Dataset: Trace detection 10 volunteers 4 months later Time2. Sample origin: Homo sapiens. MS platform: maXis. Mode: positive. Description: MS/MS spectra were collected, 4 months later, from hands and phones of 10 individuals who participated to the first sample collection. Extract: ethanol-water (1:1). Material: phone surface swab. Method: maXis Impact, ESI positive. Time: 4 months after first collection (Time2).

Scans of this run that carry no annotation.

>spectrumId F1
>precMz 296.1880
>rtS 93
mz,I(rel)
133.036,0.120
135.043,0.124
154.998,0.134
183.099,1.000
223.055,0.136
237.122,0.161
257.247,0.178
266.073,0.191
287.069,0.166
292.082,0.141

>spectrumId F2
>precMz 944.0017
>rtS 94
mz,I(rel)
311.022,0.713
406.921,0.763
445.176,0.737
513.957,0.763
607.399,0.663
655.449,0.800
677.065,0.725
737.576,0.675
750.376,1.000
778.521,0.775

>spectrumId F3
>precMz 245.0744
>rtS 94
mz,I(rel)
124.992,0.651
139.043,0.560
140.047,0.550
155.933,0.596
162.992,0.542
184.104,0.542
199.084,0.523
220.081,0.550
227.032,1.000
230.026,0.697

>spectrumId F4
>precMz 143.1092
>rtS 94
mz,I(rel)
82.062,0.070
83.086,0.072
84.958,0.192
85.068,0.130
97.103,0.132
107.086,0.205
125.096,0.422
126.098,0.123
131.065,0.095
143.107,1.000

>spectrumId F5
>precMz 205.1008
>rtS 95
mz,I(rel)
105.043,0.069
115.054,0.076
132.080,0.097
141.088,0.103
143.991,0.070
146.059,0.244
159.095,0.176
187.098,0.065
188.071,1.000
189.073,0.215

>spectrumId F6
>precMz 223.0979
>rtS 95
mz,I(rel)
141.935,0.688
141.961,0.675
147.992,0.714
155.074,0.701
157.018,1.000
183.923,0.650
183.988,0.637
204.060,0.766
211.070,0.935
212.069,0.662

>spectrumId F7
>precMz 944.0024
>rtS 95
mz,I(rel)
369.082,0.401
533.914,0.350
577.752,0.401
593.714,0.423
649.075,0.474
662.443,0.438
685.975,0.401
761.846,0.350
922.046,0.387
943.995,1.000

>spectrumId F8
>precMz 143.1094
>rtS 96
mz,I(rel)
82.019,0.047
84.961,0.085
97.101,0.079
98.962,0.047
107.087,0.151
107.146,0.054
113.963,0.052
120.066,0.058
125.098,0.302
143.107,1.000

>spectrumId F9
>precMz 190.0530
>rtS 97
mz,I(rel)
96.051,0.206
125.985,0.210
137.014,0.262
143.104,0.246
144.042,0.290
146.088,0.311
156.979,0.218
162.054,0.645
167.044,0.210
190.053,1.000

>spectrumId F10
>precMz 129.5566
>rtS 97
mz,I(rel)
78.007,0.633
83.088,0.811
88.957,0.589
96.028,0.778
109.043,0.822
118.047,1.000
119.964,0.489
126.046,0.889
127.009,0.622
127.054,0.855

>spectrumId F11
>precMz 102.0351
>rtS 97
mz,I(rel)
79.018,0.605
88.023,1.000
89.028,0.120
91.030,0.095
92.948,0.084
97.029,0.304
98.031,0.111
100.035,0.176

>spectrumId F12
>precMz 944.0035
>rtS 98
mz,I(rel)
153.061,0.886
372.812,0.671
536.921,0.684
618.060,0.975
654.986,0.785
684.455,0.823
719.901,0.886
738.550,0.785
765.532,1.000
888.420,0.696

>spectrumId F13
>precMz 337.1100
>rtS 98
mz,I(rel)
91.054,0.395
114.093,0.294
139.074,0.289
181.199,0.306
183.098,0.389
257.074,0.361
267.051,0.339
319.193,0.328
321.144,0.306
337.108,1.000

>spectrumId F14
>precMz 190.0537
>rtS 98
mz,I(rel)
84.959,0.613
125.039,0.641
147.068,0.764
147.954,0.887
155.073,1.000
159.085,0.622
160.038,0.632
162.056,0.990
173.097,0.613
184.117,0.670

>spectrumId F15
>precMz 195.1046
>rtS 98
mz,I(rel)
135.045,0.438
136.074,1.000
151.110,0.504
152.951,0.521
154.968,0.455
155.067,0.438
162.112,0.562
167.053,0.479
174.088,0.446
185.060,0.479

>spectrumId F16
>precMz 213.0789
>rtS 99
mz,I(rel)
84.967,0.750
85.066,0.750
125.064,0.727
125.985,0.944
136.093,0.727
153.060,0.750
167.071,0.750
177.057,1.000
192.093,0.955
213.076,0.955

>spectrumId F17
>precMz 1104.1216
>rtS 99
mz,I(rel)
114.099,0.151
132.117,0.185
181.083,0.128
183.100,1.000
184.104,0.151
585.495,0.134
591.685,0.165
772.104,0.154
782.758,0.134
809.487,0.165

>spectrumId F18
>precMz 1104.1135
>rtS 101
mz,I(rel)
181.084,0.224
183.099,1.000
183.985,0.182
184.099,0.140
185.115,0.142
529.389,0.145
645.987,0.142
731.455,0.142
812.978,0.174
861.132,0.145

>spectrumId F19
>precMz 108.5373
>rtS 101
mz,I(rel)
87.002,0.644
89.006,1.000
98.016,0.781
102.967,0.575

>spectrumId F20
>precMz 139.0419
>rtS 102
mz,I(rel)
88.006,0.365
90.026,0.377
93.031,0.352
97.996,0.371
111.044,0.346
124.048,0.478
129.036,0.384
131.998,0.321
137.028,0.428
139.041,1.000

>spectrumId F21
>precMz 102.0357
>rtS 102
mz,I(rel)
75.011,0.103
79.018,0.948
79.054,0.054
82.023,0.108
82.988,0.088
88.023,1.000
91.026,0.099
97.029,0.157
99.954,0.054
100.033,0.247

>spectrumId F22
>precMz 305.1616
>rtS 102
mz,I(rel)
145.098,0.824
153.059,0.971
154.065,0.927
184.058,0.765
184.858,0.971
228.095,0.824
258.122,0.809
259.024,0.780
280.936,1.000
298.938,0.971

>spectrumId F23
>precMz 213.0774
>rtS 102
mz,I(rel)
125.988,1.000
142.033,0.465
149.816,0.520
186.959,0.520
190.991,0.589
192.043,0.512
195.068,0.488
202.049,0.496
211.056,0.450
213.076,0.744

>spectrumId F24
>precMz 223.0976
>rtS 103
mz,I(rel)
139.036,0.128
153.022,0.124
159.983,0.130
178.052,0.130
182.987,0.173
201.027,0.124
211.056,0.201
215.103,0.131
221.149,0.144
223.095,1.000

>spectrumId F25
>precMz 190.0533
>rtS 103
mz,I(rel)
125.989,0.117
144.045,0.190
147.011,0.119
147.067,0.148
151.054,0.119
162.060,0.171
167.995,0.121
173.081,0.189
178.060,0.117
190.051,1.000

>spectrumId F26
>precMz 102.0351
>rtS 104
mz,I(rel)
79.018,0.899
81.040,0.084
84.974,0.107
87.993,0.123
88.024,1.000
91.028,0.131
97.028,0.506
99.005,0.119
99.025,0.119
100.032,0.229

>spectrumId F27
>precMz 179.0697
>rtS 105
mz,I(rel)
84.959,0.676
95.973,0.732
111.044,1.000
121.104,0.859
146.047,1.000
152.068,0.676
156.067,0.901
159.940,0.761
161.072,0.704
179.069,0.704

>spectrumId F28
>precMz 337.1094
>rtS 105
mz,I(rel)
82.030,0.504
177.046,0.587
179.076,0.579
195.108,0.455
223.093,1.000
225.127,0.455
255.051,0.471
280.118,0.488
285.224,0.686
290.784,0.537

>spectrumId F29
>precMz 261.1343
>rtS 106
mz,I(rel)
114.044,0.123
127.074,0.115
151.073,0.101
169.064,0.098
171.042,0.110
183.100,0.177
208.924,0.101
209.082,0.098
214.120,0.103
261.132,1.000

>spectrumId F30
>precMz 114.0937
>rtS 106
mz,I(rel)
93.985,0.041
95.973,0.034
97.015,0.092
97.064,0.076
105.017,0.090
114.092,1.000

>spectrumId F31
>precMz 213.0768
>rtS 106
mz,I(rel)
106.039,0.296
125.986,0.628
128.115,0.256
137.977,0.292
143.994,1.000
157.905,0.269
195.136,0.520
204.071,0.282
211.051,0.273
213.077,0.318

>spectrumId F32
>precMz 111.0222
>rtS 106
mz,I(rel)
87.000,0.380
88.024,0.479
97.029,0.570
98.965,0.372
100.012,0.438
100.028,0.479
101.009,0.611
106.012,0.587
109.020,0.562
109.033,1.000

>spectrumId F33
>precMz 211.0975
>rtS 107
mz,I(rel)
95.086,0.822
136.118,0.780
154.087,0.849
155.980,0.835
157.103,0.931
162.008,0.945
165.036,1.000
194.084,0.863
197.053,0.849
201.015,0.877

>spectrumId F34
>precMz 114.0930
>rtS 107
mz,I(rel)
79.021,0.078
86.058,0.054
91.030,0.049
97.062,0.048
114.092,1.000

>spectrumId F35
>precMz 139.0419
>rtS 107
mz,I(rel)
79.056,0.431
93.035,0.984
97.068,0.431
111.042,0.877
116.014,0.454
121.026,0.554
126.044,0.539
128.023,0.461
137.023,0.423
139.039,1.000

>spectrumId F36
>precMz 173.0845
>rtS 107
mz,I(rel)
97.988,0.574
113.094,0.519
129.061,0.519
132.006,0.546
136.035,0.713
150.014,0.778
151.034,0.602
154.092,0.639
155.107,1.000
156.117,0.556

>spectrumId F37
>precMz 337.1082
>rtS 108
mz,I(rel)
105.072,0.441
136.072,0.368
212.031,0.368
242.019,0.401
244.048,0.467
245.041,0.421
292.677,0.447
303.965,0.368
313.022,0.467
337.107,1.000

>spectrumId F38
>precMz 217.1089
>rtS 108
mz,I(rel)
81.032,0.290
87.047,0.276
97.070,0.307
164.020,0.316
173.059,0.259
183.111,0.259
187.119,0.285
201.114,0.272
206.069,0.285
217.105,1.000

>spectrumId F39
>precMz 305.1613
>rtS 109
mz,I(rel)
199.062,0.159
200.074,0.172
230.062,0.178
239.066,0.186
240.082,0.189
244.988,0.162
260.117,0.156
261.088,0.167
282.064,0.162
305.158,1.000

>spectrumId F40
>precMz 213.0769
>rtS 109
mz,I(rel)
84.963,0.867
99.988,0.903
120.036,0.783
125.987,1.000
154.055,0.855
161.206,0.759
181.057,0.723
184.939,0.735
189.054,0.698
204.086,0.807

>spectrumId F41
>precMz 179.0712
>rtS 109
mz,I(rel)
92.942,0.970
102.092,0.818
106.025,0.773
116.979,0.833
132.008,0.697
142.978,0.773
143.107,0.758
154.060,1.000
164.998,0.667
179.071,0.955

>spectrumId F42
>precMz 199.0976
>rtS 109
mz,I(rel)
91.020,0.312
106.068,0.213
145.037,0.237
147.033,0.241
151.039,0.245
157.094,0.265
167.065,0.233
180.953,0.281
183.099,0.451
199.094,1.000

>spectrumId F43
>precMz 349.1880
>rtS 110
mz,I(rel)
116.079,0.203
137.058,0.174
177.010,0.162
183.039,0.191
185.086,0.177
186.129,0.136
210.057,0.145
291.103,0.183
333.142,0.162
349.186,1.000

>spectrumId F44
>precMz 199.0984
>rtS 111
mz,I(rel)
106.998,0.416
113.989,0.428
138.994,0.382
158.000,0.364
158.957,0.405
167.073,0.445
170.073,0.387
181.089,0.353
187.084,0.526
199.097,1.000

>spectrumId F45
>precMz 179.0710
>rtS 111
mz,I(rel)
100.083,0.743
104.010,0.673
105.072,0.673
111.042,0.565
120.081,0.545
142.063,0.703
150.016,1.000
159.048,0.614
160.051,0.545
167.042,0.723

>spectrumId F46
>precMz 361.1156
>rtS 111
mz,I(rel)
113.026,0.445
140.052,0.490
144.060,0.568
181.051,0.562
186.081,1.000
250.077,0.394
299.926,0.381
304.010,0.465
304.076,0.484
357.167,0.522

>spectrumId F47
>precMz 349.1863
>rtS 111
mz,I(rel)
116.063,0.156
165.052,0.139
181.096,0.171
185.081,0.228
213.000,0.156
250.029,0.169
251.078,0.144
305.177,0.174
330.035,0.159
349.186,1.000

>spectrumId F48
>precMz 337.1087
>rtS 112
mz,I(rel)
85.106,0.312
173.026,0.317
180.073,0.376
181.087,0.307
202.089,0.418
211.128,0.328
293.025,0.323
305.070,0.333
316.139,0.317
337.104,1.000

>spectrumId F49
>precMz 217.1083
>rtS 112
mz,I(rel)
86.073,0.459
148.975,0.385
153.095,0.412
183.103,1.000
195.061,0.378
196.077,0.419
201.114,0.419
204.051,0.378
215.067,0.439
217.107,0.764

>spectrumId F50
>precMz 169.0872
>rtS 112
mz,I(rel)
84.965,0.466
91.054,0.578
134.041,0.672
141.054,0.638
141.980,0.543
145.003,0.500
150.092,0.440
151.079,1.000
155.065,0.474
169.088,0.922

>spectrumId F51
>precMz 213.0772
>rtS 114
mz,I(rel)
112.078,0.462
120.033,0.523
144.000,1.000
177.129,0.538
184.077,0.606
186.042,0.606
193.043,0.568
195.101,0.795
196.878,0.530
213.076,0.780

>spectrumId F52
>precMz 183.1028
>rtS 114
mz,I(rel)
97.969,0.658
125.060,0.930
141.959,0.645
150.978,0.487
159.035,0.475
159.982,0.785
164.092,0.494
165.090,0.696
166.099,0.449
167.104,1.000

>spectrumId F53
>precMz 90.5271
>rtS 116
mz,I(rel)
79.016,1.000
82.023,0.251
88.002,0.203
88.023,0.387
89.006,0.218

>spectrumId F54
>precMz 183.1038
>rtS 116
mz,I(rel)
97.968,0.339
125.059,0.297
137.094,0.164
141.960,0.182
143.958,0.279
160.063,0.138
161.967,0.170
165.091,0.318
179.985,0.152
183.101,1.000

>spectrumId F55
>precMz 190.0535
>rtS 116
mz,I(rel)
93.073,0.153
113.965,0.190
144.046,0.366
147.055,0.179
147.079,0.182
150.016,0.182
159.053,0.205
162.055,0.369
173.085,0.248
190.052,1.000

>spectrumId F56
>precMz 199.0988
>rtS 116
mz,I(rel)
99.045,0.899
111.080,0.823
113.043,0.785
139.066,0.937
156.976,0.836
158.970,1.000
167.047,0.861
175.045,0.760
177.956,0.950
183.104,0.911

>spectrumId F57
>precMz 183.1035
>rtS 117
mz,I(rel)
81.075,0.106
93.067,0.097
124.088,0.091
133.037,0.085
137.101,0.150
141.960,0.231
159.969,0.122
161.034,0.097
165.094,0.236
183.101,1.000

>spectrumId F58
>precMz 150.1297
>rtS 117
mz,I(rel)
97.997,0.050
113.987,0.079
116.985,0.052
121.036,0.049
122.041,0.063
132.002,0.149
138.050,0.066
140.052,0.051
148.036,0.052
150.129,1.000

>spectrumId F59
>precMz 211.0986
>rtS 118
mz,I(rel)
125.985,0.859
131.907,0.616
135.078,0.687
138.043,0.616
179.137,0.626
180.014,0.626
187.124,1.000
190.084,0.758
195.102,0.717
199.062,0.657

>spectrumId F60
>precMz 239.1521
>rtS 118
mz,I(rel)
89.059,0.313
97.035,0.200
98.973,0.205
133.086,0.713
151.096,0.253
177.115,0.350
210.053,0.216
218.054,0.211
234.073,0.211
239.150,1.000

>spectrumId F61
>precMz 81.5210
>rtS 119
mz,I(rel)
79.015,1.000
79.106,0.142

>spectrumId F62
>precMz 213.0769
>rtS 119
mz,I(rel)
85.027,0.721
97.033,0.744
106.035,0.697
144.000,0.942
144.005,1.000
157.016,0.756
167.108,0.779
171.026,0.721
177.054,0.802
194.056,0.721

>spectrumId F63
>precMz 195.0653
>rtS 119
mz,I(rel)
89.062,0.163
101.994,0.141
135.085,0.210
136.069,0.141
152.953,0.145
155.062,0.149
169.140,0.228
171.078,0.149
173.078,0.188
195.063,1.000

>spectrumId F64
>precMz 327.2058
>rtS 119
mz,I(rel)
117.067,0.561
137.065,0.595
137.132,0.578
151.034,0.586
167.110,0.569
237.017,0.689
260.047,0.561
265.123,1.000
284.073,0.586
292.221,0.750

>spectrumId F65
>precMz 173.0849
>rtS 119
mz,I(rel)
82.981,0.313
90.973,0.297
111.046,0.354
115.043,0.318
137.060,0.456
137.966,0.308
150.014,1.000
151.015,0.605
155.071,0.497
173.085,0.877

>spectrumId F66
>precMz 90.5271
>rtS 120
mz,I(rel)
78.876,0.215
79.018,0.761
87.002,0.182
88.024,1.000

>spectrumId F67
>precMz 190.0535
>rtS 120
mz,I(rel)
86.930,0.134
91.039,0.102
144.045,0.154
156.052,0.108
162.055,0.202
168.033,0.110
173.081,0.230
174.119,0.110
180.059,0.123
190.051,1.000

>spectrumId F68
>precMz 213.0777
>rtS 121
mz,I(rel)
125.986,0.548
130.050,0.227
154.970,0.217
171.091,0.258
172.074,0.211
187.024,0.217
191.076,0.211
194.955,0.231
196.942,0.221
213.074,1.000

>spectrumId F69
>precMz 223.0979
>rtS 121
mz,I(rel)
88.056,0.049
113.961,0.047
118.946,0.043
153.056,0.044
155.099,0.049
165.054,0.047
183.101,0.044
191.016,0.045
212.083,0.053
223.096,1.000

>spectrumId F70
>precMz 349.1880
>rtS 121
mz,I(rel)
167.031,0.029
185.079,0.100
186.083,0.029
191.062,0.047
193.079,0.029
209.077,0.031
235.060,0.031
275.055,0.029
285.077,0.037
349.184,1.000

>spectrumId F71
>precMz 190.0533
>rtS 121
mz,I(rel)
105.035,0.112
111.045,0.122
144.047,0.121
145.048,0.151
152.973,0.136
162.056,0.161
166.022,0.110
172.040,0.190
173.085,0.229
190.051,1.000

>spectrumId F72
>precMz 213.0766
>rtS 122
mz,I(rel)
111.084,0.150
120.995,0.199
137.067,0.141
143.995,0.329
153.065,0.172
155.069,0.249
170.119,0.141
179.054,0.192
195.099,0.159
213.074,1.000

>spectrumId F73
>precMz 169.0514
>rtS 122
mz,I(rel)
83.050,0.302
109.028,0.296
123.077,0.302
125.986,0.538
127.052,0.322
139.048,0.302
141.057,1.000
146.040,0.367
156.986,0.312
169.051,0.598

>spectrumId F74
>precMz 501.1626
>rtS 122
mz,I(rel)
222.004,0.134
285.147,0.161
285.947,0.142
297.135,0.144
299.145,0.289
326.128,0.224
343.140,0.134
365.104,0.130
420.183,0.148
501.157,1.000

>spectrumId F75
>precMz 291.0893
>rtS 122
mz,I(rel)
124.051,0.472
139.039,0.859
142.030,0.500
165.053,1.000
189.057,0.549
207.063,0.859
215.091,0.542
262.017,0.634
271.191,0.500
291.087,0.627

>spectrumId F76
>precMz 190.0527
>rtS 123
mz,I(rel)
128.007,0.075
129.055,0.098
137.042,0.080
144.045,0.166
159.065,0.088
162.055,0.426
165.026,0.088
172.037,0.182
173.078,0.200
190.051,1.000

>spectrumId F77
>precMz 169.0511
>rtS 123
mz,I(rel)
101.059,0.598
107.089,0.577
109.064,0.670
111.040,0.629
113.062,0.598
138.970,0.650
141.055,1.000
148.012,0.825
155.040,0.712
158.048,0.660

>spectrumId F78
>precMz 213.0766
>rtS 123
mz,I(rel)
110.060,0.195
153.092,0.281
169.087,0.193
170.119,0.253
177.090,0.270
177.134,0.195
179.030,0.204
193.043,0.213
195.107,0.250
213.074,1.000

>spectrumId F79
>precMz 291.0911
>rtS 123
mz,I(rel)
123.046,1.000
124.046,0.309
139.037,0.450
177.089,0.282
185.080,0.304
195.142,0.286
207.068,0.418
229.070,0.295
242.044,0.318
249.036,0.323

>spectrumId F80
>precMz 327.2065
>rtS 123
mz,I(rel)
87.047,0.421
89.060,1.000
121.025,0.652
133.084,0.511
177.110,0.641
187.026,0.371
239.130,0.371
253.021,0.371
283.178,0.601
327.205,0.742

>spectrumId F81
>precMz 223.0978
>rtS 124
mz,I(rel)
98.969,0.053
133.091,0.057
163.114,0.057
165.057,0.053
166.086,0.058
170.951,0.065
192.054,0.060
203.097,0.060
210.065,0.064
223.096,1.000

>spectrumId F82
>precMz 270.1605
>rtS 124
mz,I(rel)
153.091,0.051
168.044,0.055
169.108,0.100
180.069,0.063
180.097,0.058
182.083,0.053
197.104,1.000
198.109,0.144
229.213,0.056
270.159,0.162

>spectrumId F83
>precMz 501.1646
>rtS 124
mz,I(rel)
225.110,0.184
229.076,0.110
237.146,0.123
251.125,0.127
286.200,0.137
396.141,0.113
413.147,0.110
473.001,0.112
499.105,0.162
501.157,1.000

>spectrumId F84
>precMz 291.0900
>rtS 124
mz,I(rel)
123.044,0.412
139.041,1.000
165.055,0.243
192.037,0.224
207.064,0.380
230.186,0.268
269.035,0.224
274.129,0.399
275.782,0.243
291.089,0.236

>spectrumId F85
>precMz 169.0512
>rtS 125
mz,I(rel)
88.970,0.201
123.086,0.207
126.026,0.375
129.042,0.204
136.053,0.191
141.057,0.201
141.085,0.207
152.002,0.194
158.065,0.201
169.048,1.000

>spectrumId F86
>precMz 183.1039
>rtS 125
mz,I(rel)
97.974,0.168
119.085,0.144
123.080,0.203
125.060,0.176
129.004,0.124
129.061,0.164
141.960,0.195
159.975,0.214
165.090,0.383
183.100,1.000

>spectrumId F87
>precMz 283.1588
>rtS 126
mz,I(rel)
89.061,0.839
133.084,0.710
153.088,0.414
169.101,0.407
185.086,0.389
208.071,0.395
223.098,1.000
236.062,0.438
242.060,0.506
259.078,0.463

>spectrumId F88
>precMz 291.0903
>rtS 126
mz,I(rel)
123.048,0.737
136.035,0.316
139.040,1.000
165.058,0.583
185.077,0.464
252.069,0.383
269.091,0.325
272.031,0.340
276.824,0.325
291.093,0.579

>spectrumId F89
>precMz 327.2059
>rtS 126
mz,I(rel)
89.059,0.502
124.994,0.332
133.087,1.000
166.035,0.337
213.076,0.317
218.061,0.342
226.086,0.356
277.063,0.356
287.080,0.337
327.202,0.708

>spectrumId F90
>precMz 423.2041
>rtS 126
mz,I(rel)
123.043,0.121
139.036,0.183
223.095,1.000
224.101,0.127
225.111,0.503
244.027,0.104
246.108,0.118
268.064,0.106
291.089,0.136
350.202,0.122

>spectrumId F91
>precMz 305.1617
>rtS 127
mz,I(rel)
137.059,0.123
138.065,0.119
174.019,0.057
185.078,0.033
204.026,0.033
230.182,0.033
231.032,0.036
276.056,0.038
303.113,0.032
305.157,1.000

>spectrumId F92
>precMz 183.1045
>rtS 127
mz,I(rel)
119.089,0.200
123.080,0.204
125.062,0.312
137.096,0.460
139.113,0.209
141.959,0.229
159.968,0.219
165.091,0.662
173.076,0.166
183.102,1.000

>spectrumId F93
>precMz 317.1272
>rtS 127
mz,I(rel)
123.114,0.613
181.049,0.613
197.081,0.593
209.078,1.000
227.090,0.866
235.100,0.645
237.075,0.479
251.089,0.552
281.098,0.680
299.114,0.748

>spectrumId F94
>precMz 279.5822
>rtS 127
mz,I(rel)
158.996,0.362
168.059,0.293
174.101,0.358
183.063,0.396
202.086,0.297
221.018,0.297
259.065,0.496
264.086,0.483
268.068,1.000
271.112,0.371

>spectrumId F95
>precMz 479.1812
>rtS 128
mz,I(rel)
167.071,0.270
185.083,1.000
195.060,0.273
197.084,0.472
209.080,0.507
221.079,0.276
223.093,0.325
227.090,0.537
263.090,0.499
281.103,0.718

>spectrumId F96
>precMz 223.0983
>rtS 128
mz,I(rel)
97.969,0.027
141.960,0.027
183.081,0.027
184.004,0.024
188.051,0.022
202.066,0.026
207.110,0.045
209.048,0.030
212.065,0.026
223.095,1.000

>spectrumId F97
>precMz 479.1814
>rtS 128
mz,I(rel)
166.057,0.267
185.081,0.962
194.058,0.342
197.080,0.711
209.080,1.000
223.096,0.259
227.095,0.322
229.091,0.249
263.098,0.449
281.106,0.384

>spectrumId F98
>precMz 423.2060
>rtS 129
mz,I(rel)
123.046,0.128
178.094,0.094
223.094,1.000
224.103,0.244
225.075,0.106
225.113,0.219
291.091,0.197
331.142,0.101
411.970,0.103
423.207,0.110

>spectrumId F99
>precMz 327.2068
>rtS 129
mz,I(rel)
98.069,0.458
99.041,0.451
133.086,1.000
195.133,0.465
197.011,0.535
197.087,0.500
209.039,0.711
219.016,0.514
285.277,0.774
325.160,0.655

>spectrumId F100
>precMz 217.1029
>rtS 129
mz,I(rel)
111.079,0.249
134.046,0.145
141.052,0.143
144.081,1.000
149.021,0.145
154.990,0.145
183.101,0.375
194.103,0.169
211.060,0.179
217.105,0.668
